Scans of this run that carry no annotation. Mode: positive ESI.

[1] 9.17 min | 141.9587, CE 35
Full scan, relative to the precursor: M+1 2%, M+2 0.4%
strong (>30%): 98.037
medium (5-30%): 114.008

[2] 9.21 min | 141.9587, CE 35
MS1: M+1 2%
strong (>30%): 98.049
medium (5-30%): 114.046

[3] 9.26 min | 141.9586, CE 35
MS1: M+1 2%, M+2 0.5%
strong (>30%): 98.059
medium (5-30%): 113.999

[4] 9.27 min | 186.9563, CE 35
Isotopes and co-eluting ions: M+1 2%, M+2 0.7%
strong (>30%): 145.940
medium (5-30%): 97.052 115.057 125.071 129.026 143.015 163.997

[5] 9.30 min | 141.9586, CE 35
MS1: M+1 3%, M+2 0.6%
strong (>30%): 98.039
medium (5-30%): 114.019

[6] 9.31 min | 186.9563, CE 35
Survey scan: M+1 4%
strong (>30%): 115.026 145.927
medium (5-30%): 97.076 125.023 129.088 142.992 163.985

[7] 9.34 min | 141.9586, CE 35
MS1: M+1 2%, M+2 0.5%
strong (>30%): 98.064
medium (5-30%): 113.975

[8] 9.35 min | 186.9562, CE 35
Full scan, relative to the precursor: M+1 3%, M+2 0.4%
strong (>30%): 145.979
medium (5-30%): 97.059 114.976 125.068 129.075 142.967 163.923

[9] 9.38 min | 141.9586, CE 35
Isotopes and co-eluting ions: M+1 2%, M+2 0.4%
strong (>30%): 98.039
medium (5-30%): 114.123

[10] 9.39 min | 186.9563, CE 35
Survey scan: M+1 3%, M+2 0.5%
strong (>30%): 145.986
medium (5-30%): 97.103 115.005 125.058 128.975 142.931 163.901

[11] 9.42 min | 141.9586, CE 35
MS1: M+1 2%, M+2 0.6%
strong (>30%): 98.049
medium (5-30%): 114.023

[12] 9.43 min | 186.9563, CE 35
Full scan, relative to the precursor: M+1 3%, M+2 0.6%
strong (>30%): 145.990
medium (5-30%): 97.055 115.113 125.065 129.089 143.046 163.909

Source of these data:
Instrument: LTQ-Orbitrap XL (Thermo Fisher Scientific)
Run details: blank or medium control
Dataset: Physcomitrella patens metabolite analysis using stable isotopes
